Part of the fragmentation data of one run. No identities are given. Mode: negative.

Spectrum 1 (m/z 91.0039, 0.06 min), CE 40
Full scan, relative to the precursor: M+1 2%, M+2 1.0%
60.993:999 89.025:977 88.988:756 52.016:151

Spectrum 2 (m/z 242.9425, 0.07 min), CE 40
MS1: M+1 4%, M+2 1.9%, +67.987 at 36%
146.961:999 174.956:206 118.966:64 147.964:27 189.008:23 78.959:16 175.959:11

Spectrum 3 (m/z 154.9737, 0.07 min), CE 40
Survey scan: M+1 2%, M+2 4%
110.984:999 66.994:259 108.989:109 154.974:78 64.999:39 88.988:23 89.025:21 111.988:15 96.970:12 114.951:12

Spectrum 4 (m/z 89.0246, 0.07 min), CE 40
89.025:999 60.993:921 87.241:39 83.687:38 63.806:37 77.213:35 61.276:35 50.859:31

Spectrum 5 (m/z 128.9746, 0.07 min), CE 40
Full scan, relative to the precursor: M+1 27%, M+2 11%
84.985:999 61.988:320 82.990:263 128.975:194 126.905:194 116.947:50 102.989:34 85.030:34 83.050:21 126.881:20

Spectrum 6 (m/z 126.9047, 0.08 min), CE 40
82.990:999 126.905:981 84.985:273 83.050:74 98.985:62 80.994:50 125.023:13 116.947:13 85.029:12

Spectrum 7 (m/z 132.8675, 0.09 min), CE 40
132.868:999 102.989:11 71.014:9 107.037:7 87.046:7 104.986:5 92.025:5

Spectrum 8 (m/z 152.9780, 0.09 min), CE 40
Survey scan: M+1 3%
110.984:999 108.989:519 66.994:230 64.999:146 152.978:34 96.989:15

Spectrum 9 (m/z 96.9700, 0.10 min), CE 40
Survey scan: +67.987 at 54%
78.959:999 96.970:189

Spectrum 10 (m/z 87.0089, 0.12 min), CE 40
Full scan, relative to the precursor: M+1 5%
60.993:999 87.009:693 72.159:86 51.282:60

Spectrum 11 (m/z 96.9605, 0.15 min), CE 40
78.959:999 96.961:391 79.957:11

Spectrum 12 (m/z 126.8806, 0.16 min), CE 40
82.990:999 126.881:188 98.985:94 83.050:73 80.994:50 84.985:37 85.029:13 83.014:12 114.951:10

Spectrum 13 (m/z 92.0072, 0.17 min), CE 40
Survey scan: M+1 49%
78.031:999 63.890:814 67.116:762 82.815:758 65.890:698 51.553:674 56.304:611

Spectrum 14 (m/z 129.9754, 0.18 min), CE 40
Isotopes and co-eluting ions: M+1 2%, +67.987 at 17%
84.985:999 61.988:414 102.989:106 87.045:83 116.947:62 128.053:51 85.066:45 84.958:22 85.030:18 59.014:15

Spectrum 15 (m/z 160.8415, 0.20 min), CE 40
130.983:999 102.989:758 160.842:498 132.980:331 131.984:291 104.986:290 86.994:180 103.990:162 114.989:153 97.066:64

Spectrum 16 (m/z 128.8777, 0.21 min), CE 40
84.985:999 61.988:331 82.990:302 126.905:240 128.878:100 116.947:65 98.985:31 83.050:30 126.881:20 84.957:17

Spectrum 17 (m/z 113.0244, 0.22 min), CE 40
68.996:999 84.991:176 69.034:17 113.025:16

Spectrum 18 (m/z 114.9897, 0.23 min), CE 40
68.996:999 84.991:172 112.986:100 99.926:93 98.025:56 71.050:55 102.989:55 69.035:33 59.014:27 69.999:20

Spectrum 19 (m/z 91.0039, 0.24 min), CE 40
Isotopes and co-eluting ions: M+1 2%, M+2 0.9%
89.025:999 60.993:603 88.988:566 64.916:116

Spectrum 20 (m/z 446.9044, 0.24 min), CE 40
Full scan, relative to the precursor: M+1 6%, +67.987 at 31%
174.956:999 146.961:310 136.910:33 138.907:27 144.942:21

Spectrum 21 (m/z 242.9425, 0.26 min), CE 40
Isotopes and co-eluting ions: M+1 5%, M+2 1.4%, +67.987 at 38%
146.961:999 174.956:203 118.966:68 147.964:29 189.007:21 78.959:11

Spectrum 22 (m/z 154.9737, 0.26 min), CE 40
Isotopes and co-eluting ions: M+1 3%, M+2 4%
110.984:999 66.994:260 108.989:110 154.974:76 64.999:40 88.988:22 89.025:17 96.970:15 111.988:15

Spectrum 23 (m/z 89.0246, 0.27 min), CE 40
89.025:999 60.993:871 87.009:52 59.014:47

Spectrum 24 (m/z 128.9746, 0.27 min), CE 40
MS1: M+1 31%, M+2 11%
84.985:999 61.988:349 82.990:297 126.905:172 128.975:168 116.947:52 102.989:35 126.979:31 98.985:19 83.051:18

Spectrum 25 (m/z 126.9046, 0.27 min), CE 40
82.990:999 126.905:971 84.985:220 83.050:93 80.994:68 98.985:67 116.947:18 96.989:14 114.952:11 125.025:10

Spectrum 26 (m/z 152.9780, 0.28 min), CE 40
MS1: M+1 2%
110.984:999 108.989:494 66.994:209 64.999:166 152.978:38 96.970:16

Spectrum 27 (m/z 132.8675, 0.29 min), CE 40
132.868:999 102.989:19 87.046:12 107.036:10 96.970:8 59.014:6 104.986:5 73.882:5 131.071:5

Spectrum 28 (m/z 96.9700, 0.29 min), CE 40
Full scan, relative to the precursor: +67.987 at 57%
78.959:999 96.970:211 79.957:11

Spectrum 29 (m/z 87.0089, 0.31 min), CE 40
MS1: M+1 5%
60.993:999 87.009:724 72.089:95 58.916:86 71.939:82

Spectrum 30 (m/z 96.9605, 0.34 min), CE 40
78.959:999 96.960:403 79.957:14

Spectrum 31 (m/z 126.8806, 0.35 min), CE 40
82.990:999 126.881:237 83.050:81 98.985:69 80.994:58 84.985:23 114.952:12 121.909:10

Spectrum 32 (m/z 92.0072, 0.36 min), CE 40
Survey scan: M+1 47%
69.855:999 63.523:997 53.977:903 79.827:902 56.377:846

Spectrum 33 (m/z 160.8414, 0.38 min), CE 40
130.983:999 102.989:901 160.842:580 132.981:359 131.984:304 104.986:245 103.990:215 86.994:192 114.989:176 97.066:69

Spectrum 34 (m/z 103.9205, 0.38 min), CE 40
103.921:999 57.034:893 87.926:592 59.014:372 74.962:69

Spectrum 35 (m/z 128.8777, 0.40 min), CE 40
84.985:999 61.988:380 82.990:353 126.905:231 128.878:104 116.947:44 83.050:37 126.979:34 85.030:18 84.958:17

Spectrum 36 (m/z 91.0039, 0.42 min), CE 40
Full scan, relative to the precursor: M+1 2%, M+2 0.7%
89.025:999 60.993:684 88.988:388 71.667:165 57.514:151 58.876:125

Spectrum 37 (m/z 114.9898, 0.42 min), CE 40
68.996:999 84.991:158 99.926:69 112.986:65 102.989:60 98.025:56 72.046:50 59.014:26 69.035:23 71.050:22

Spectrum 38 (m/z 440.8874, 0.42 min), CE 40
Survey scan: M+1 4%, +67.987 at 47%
174.956:999 146.961:478 102.957:70 370.405:64 97.019:50

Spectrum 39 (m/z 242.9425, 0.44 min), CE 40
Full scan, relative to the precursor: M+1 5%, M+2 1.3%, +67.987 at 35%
146.961:999 174.956:207 118.966:68 147.964:23 189.008:19 78.959:15

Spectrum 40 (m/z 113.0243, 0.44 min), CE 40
68.996:999 84.991:139 88.081:15 99.852:14

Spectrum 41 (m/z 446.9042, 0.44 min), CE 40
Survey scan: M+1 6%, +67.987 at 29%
174.956:999 146.961:306 136.910:42 368.187:23 368.915:21 103.921:19 417.185:19 160.077:19 426.972:19 175.961:18

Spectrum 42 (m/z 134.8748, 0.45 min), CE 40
132.868:999 92.920:284 87.009:63 107.037:37 90.925:36 92.051:32 96.970:21 92.025:20

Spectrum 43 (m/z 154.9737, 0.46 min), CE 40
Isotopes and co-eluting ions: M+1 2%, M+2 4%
110.984:999 66.994:229 108.989:101 154.974:81 64.999:40 88.988:23 89.025:20 96.970:18 111.988:15 78.959:13

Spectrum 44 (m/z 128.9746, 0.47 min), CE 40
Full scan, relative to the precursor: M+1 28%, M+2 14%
84.985:999 61.988:374 82.990:270 128.975:203 126.905:194 116.947:57 98.985:41 126.980:30 85.030:19 126.881:17

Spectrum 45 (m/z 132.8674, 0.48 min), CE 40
132.868:999 102.989:23 87.045:8 107.036:8 96.970:7

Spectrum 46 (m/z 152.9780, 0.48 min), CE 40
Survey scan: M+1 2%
110.984:999 108.989:455 66.994:217 64.999:142 152.978:36 78.959:14

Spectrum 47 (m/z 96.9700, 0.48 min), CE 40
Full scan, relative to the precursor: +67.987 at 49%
78.959:999 96.970:182 79.957:11

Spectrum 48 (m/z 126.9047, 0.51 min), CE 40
82.990:999 126.905:883 84.985:198 83.050:66 98.985:66 80.994:48 116.947:16 85.030:11

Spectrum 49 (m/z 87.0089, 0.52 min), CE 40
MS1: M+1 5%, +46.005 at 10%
60.993:999 87.009:894 76.090:73 55.943:69

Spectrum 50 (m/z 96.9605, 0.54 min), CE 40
78.959:999 96.960:435 79.957:15

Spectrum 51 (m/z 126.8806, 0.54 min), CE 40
82.990:999 126.881:195 83.050:104 80.994:65 84.985:60 98.985:24 96.989:13 107.932:11

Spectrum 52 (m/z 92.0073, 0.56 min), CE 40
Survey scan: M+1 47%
82.478:999 55.224:754

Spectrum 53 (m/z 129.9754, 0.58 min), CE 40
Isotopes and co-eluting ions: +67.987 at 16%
84.985:999 61.988:394 102.989:105 87.045:73 116.947:61 59.014:23 85.066:19 84.958:18 85.030:18 111.045:16

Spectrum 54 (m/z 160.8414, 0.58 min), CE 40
130.983:999 102.989:896 160.841:510 132.981:374 86.994:261 104.986:250 131.984:239 114.988:196 103.990:151 97.067:70

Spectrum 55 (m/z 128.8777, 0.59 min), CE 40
84.985:999 61.988:382 82.990:347 126.905:311 128.878:111 116.947:67 126.881:53 83.051:39 126.979:37 84.958:16

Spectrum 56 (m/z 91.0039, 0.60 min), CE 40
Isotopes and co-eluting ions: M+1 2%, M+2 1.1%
89.025:999 60.993:655 88.989:419 55.912:107

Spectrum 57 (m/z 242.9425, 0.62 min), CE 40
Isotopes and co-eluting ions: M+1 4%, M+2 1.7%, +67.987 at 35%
146.961:999 174.956:217 118.966:66 147.964:25 189.008:20 78.959:14

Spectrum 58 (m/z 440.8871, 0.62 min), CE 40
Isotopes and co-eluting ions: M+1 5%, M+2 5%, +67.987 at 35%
174.956:999 146.961:578 102.957:76 424.434:62 136.933:55 84.108:52 160.206:48

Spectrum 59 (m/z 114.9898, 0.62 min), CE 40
68.996:999 84.991:126 112.986:99 99.926:79 98.025:68 102.989:31 71.050:28 59.014:23 69.999:23 72.046:23

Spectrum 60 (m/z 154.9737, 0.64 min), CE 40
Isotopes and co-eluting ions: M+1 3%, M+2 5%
110.984:999 66.994:252 108.989:102 154.974:77 64.999:45 88.988:29 89.025:19 111.988:15 96.970:12

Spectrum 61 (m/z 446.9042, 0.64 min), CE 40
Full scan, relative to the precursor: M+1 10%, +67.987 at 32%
174.956:999 146.961:280 282.882:23 136.909:22 175.959:21 103.921:21 67.996:19 176.880:19

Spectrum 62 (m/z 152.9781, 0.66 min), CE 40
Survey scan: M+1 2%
110.984:999 108.989:524 66.994:225 64.999:159 152.978:31 96.989:19 78.959:14

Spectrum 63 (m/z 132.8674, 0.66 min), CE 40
132.868:999 87.046:10 107.037:10 96.970:9 102.989:9 131.071:7 104.986:7

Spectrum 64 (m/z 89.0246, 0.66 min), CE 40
60.993:999 89.025:992 59.014:42

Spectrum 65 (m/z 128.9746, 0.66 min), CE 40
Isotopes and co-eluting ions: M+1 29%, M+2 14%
84.985:999 61.988:406 82.990:281 126.905:214 128.975:178 116.947:62 126.979:46 83.050:36 98.985:33 84.958:20

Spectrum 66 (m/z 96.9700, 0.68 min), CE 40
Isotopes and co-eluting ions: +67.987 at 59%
78.959:999 96.970:203 79.957:14

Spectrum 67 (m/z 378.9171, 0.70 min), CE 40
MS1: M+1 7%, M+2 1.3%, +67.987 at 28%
174.956:999 146.961:565 175.959:36 282.884:17 136.909:16 118.966:13 136.984:12 132.979:10 103.921:10

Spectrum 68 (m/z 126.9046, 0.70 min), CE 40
126.905:999 82.990:843 84.985:199 83.050:77 98.985:48 80.994:31 116.947:14 122.894:9

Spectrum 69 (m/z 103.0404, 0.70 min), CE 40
103.040:999 57.034:743 59.014:371 74.994:311 87.926:248

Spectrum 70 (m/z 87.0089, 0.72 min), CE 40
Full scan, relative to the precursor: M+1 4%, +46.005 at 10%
87.009:999 60.993:760 60.006:86 68.016:77

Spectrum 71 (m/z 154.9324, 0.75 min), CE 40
110.984:999 66.994:261 108.989:225 64.999:87 111.988:17 152.978:11

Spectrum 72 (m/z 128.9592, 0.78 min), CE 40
84.985:999 82.990:410 61.988:307 126.905:67 102.989:53 126.979:43 98.985:41 83.050:16 85.030:14

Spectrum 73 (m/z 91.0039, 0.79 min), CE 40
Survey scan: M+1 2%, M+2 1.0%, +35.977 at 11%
89.025:999 60.993:210 88.988:155 63.729:118

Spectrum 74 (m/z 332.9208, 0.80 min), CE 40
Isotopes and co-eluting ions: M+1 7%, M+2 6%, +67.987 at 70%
112.986:999 113.989:23

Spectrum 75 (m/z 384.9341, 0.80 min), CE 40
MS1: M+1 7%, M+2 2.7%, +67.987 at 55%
112.986:999 113.989:26

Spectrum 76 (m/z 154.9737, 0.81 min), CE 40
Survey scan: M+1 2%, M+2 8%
110.984:999 66.994:247 154.974:97 93.046:73 137.035:48 88.988:45 108.989:39 84.991:19 110.072:19 64.999:16

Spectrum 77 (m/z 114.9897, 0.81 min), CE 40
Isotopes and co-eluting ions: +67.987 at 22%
84.991:999 68.996:381 112.986:183 99.978:67 71.050:58 98.025:51 72.045:31 113.024:22 74.025:17 59.014:17

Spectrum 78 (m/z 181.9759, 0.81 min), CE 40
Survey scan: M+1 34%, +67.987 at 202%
112.986:999 136.983:318 92.994:245 84.991:43 113.989:19 99.969:12 114.990:12

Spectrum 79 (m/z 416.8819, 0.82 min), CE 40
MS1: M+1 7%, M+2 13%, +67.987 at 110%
112.986:999 113.989:21

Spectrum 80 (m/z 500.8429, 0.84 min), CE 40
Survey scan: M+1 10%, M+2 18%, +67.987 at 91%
112.986:999 102.957:122 104.035:89 154.061:88 124.007:52 214.047:51 160.082:49 186.939:39 78.959:39 174.955:35

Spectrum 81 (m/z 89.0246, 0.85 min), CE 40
89.025:999 60.993:787 75.360:49 79.316:43 76.470:40 76.853:39 85.291:38 66.134:37

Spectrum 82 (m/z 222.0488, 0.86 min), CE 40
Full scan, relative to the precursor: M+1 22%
78.959:999 124.007:832 96.961:350 96.970:190 186.865:172 120.012:157 134.028:154 154.898:125 94.925:118 126.014:113

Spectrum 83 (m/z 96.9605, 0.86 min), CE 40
78.959:999 96.961:361 79.957:10

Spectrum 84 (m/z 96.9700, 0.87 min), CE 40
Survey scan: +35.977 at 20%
78.959:999 96.970:208 79.957:13

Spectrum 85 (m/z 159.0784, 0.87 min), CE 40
98.063:999 78.959:585 143.056:562 96.970:262 159.078:199 97.060:186 115.089:159 74.016:138

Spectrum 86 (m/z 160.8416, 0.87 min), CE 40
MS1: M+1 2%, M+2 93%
160.842:999 158.846:23 98.063:9 104.036:8 132.090:6

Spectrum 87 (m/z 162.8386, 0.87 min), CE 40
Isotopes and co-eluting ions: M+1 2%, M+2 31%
162.839:999 160.842:286 140.956:8 100.850:7

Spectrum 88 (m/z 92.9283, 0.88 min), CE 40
92.928:999 52.471:12 55.955:12 83.538:12 66.830:11 51.434:11 50.607:11

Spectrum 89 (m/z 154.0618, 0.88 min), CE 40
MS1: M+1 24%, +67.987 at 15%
96.970:999 126.903:416 96.961:407 78.959:405 94.925:118 154.062:113 110.984:96 136.917:96 93.046:91 137.035:65

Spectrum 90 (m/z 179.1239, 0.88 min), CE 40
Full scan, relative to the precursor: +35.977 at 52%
136.099:999 144.871:309 135.096:240 78.959:105 141.868:89 145.062:76 143.865:75 136.983:49 92.920:47 71.014:29

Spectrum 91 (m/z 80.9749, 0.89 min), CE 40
78.959:999 80.975:206 78.919:47

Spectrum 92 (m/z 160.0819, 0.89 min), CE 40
160.082:999 130.897:833 98.063:709 143.055:559 97.066:540 131.046:528 92.928:504 71.014:409 74.015:403

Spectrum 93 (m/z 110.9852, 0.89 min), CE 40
78.959:999 80.965:139 68.996:60 110.985:57

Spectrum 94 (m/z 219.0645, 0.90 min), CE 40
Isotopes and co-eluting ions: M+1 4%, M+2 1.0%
78.959:999 142.018:734 156.005:172 219.065:123 141.015:99 154.947:70 96.970:47 168.043:42 96.961:19 159.860:17

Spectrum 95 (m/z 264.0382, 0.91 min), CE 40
96.970:999 78.959:292 97.976:13

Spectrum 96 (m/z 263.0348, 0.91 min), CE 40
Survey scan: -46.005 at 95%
96.970:999 78.959:283 97.976:10

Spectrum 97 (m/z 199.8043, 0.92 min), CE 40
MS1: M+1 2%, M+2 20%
162.839:999 164.836:701 160.842:181 199.804:176 61.988:102 197.807:90 163.839:34 166.833:33 78.959:17 161.842:11

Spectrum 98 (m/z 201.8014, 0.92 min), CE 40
164.836:999 162.839:511 61.988:249 166.833:219 199.805:152 201.802:117 96.970:68 78.959:41 110.970:22 165.836:21

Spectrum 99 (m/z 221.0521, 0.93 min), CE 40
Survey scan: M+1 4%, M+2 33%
176.837:999 78.959:674 142.018:344 185.874:246 141.868:237 61.988:157 160.842:139 124.007:79 177.844:59 96.961:56

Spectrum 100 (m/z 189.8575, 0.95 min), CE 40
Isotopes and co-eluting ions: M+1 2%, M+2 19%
143.865:999 61.988:995 141.868:498 102.949:468 87.926:132 145.862:118 161.875:107 103.921:87 142.868:42 159.878:35

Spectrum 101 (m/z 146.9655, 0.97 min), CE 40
61.988:999 102.056:440 128.035:159 103.060:114 87.926:54 129.038:53 102.949:44 104.063:29

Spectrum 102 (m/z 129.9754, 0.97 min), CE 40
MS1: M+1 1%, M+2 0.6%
61.988:999 84.985:291 109.009:19 87.045:17 102.989:13 128.035:13 116.947:12

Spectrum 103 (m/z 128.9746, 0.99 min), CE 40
84.985:999 61.988:756 126.905:191 128.975:178 82.989:104 109.008:23 116.947:20 126.978:16

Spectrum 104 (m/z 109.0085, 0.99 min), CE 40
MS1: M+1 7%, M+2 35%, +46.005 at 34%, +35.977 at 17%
78.959:999 89.003:136 64.999:99 109.009:62 66.994:45 88.006:34 64.005:25 72.907:20

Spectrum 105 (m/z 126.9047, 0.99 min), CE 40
126.905:999 82.990:500 84.985:279 83.050:40 98.985:28 108.012:19 96.994:11 80.994:11 98.000:10 79.957:8

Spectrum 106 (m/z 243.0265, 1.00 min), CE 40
146.961:999 110.985:379 78.959:305 174.956:191 61.988:161 152.995:97 118.966:64 113.024:28 131.082:25 147.964:19

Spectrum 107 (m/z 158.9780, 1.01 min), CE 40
97.005:999 114.031:804 100.015:614 98.012:581 115.037:562 99.011:460 117.041:432 116.038:358 71.025:152 114.989:97

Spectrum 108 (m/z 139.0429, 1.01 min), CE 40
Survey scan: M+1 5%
77.015:999 97.005:902 139.043:375 76.012:373 78.959:235 96.961:208 75.000:190 93.035:161 98.012:159 92.035:143

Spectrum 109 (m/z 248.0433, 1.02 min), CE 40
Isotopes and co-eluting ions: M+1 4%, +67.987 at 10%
110.985:999 112.986:842 78.959:838 155.002:193 180.922:153 136.932:143 180.911:124 103.921:112 152.917:99 150.954:98

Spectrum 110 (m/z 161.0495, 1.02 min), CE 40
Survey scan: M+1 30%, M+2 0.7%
100.015:999 117.041:807 101.021:326 118.047:234 73.032:141 116.037:125 99.011:113 60.028:87 74.038:29 130.984:23

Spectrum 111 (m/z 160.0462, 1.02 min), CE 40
100.015:999 117.041:767 101.021:154 99.011:140 116.038:124 118.047:117 73.032:93 115.037:80 130.984:68 60.028:64

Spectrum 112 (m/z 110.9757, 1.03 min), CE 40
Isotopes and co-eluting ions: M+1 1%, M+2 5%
110.976:999 68.996:262 79.957:118 78.959:88 95.953:30 66.994:24 80.965:17 84.991:14

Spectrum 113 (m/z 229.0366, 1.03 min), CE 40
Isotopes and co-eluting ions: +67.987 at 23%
184.950:999 117.041:864 100.015:699 156.955:518 140.960:460 78.959:452 61.020:282 161.050:255 101.021:248 92.035:196

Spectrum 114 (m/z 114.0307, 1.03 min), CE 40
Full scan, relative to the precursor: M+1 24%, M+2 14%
68.996:999 84.991:58 114.031:40 71.025:18 69.034:17 71.050:13 85.030:10

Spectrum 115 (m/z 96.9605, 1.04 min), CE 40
78.959:999 96.961:971 79.957:26

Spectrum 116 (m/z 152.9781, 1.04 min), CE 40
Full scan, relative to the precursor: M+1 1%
110.984:999 108.989:403 66.994:203 64.999:134 80.965:41 79.958:23 96.961:22 152.978:21 106.981:18 96.970:15

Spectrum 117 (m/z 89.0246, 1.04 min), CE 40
89.025:999 60.993:932 71.014:50

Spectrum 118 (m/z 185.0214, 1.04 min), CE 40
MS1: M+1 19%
110.985:999 78.959:499 185.022:65 96.970:37 152.995:33 74.024:30 116.928:21 125.922:21 61.020:18 92.035:12

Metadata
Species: Caenorhabditis elegans
Fraction: 4.5-5 min
Treatment: heat shock
Method: negative mode
Sample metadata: fractionation: fraction 4.5-5 min
Data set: Heatshock response of C. elegans using IROA (II)
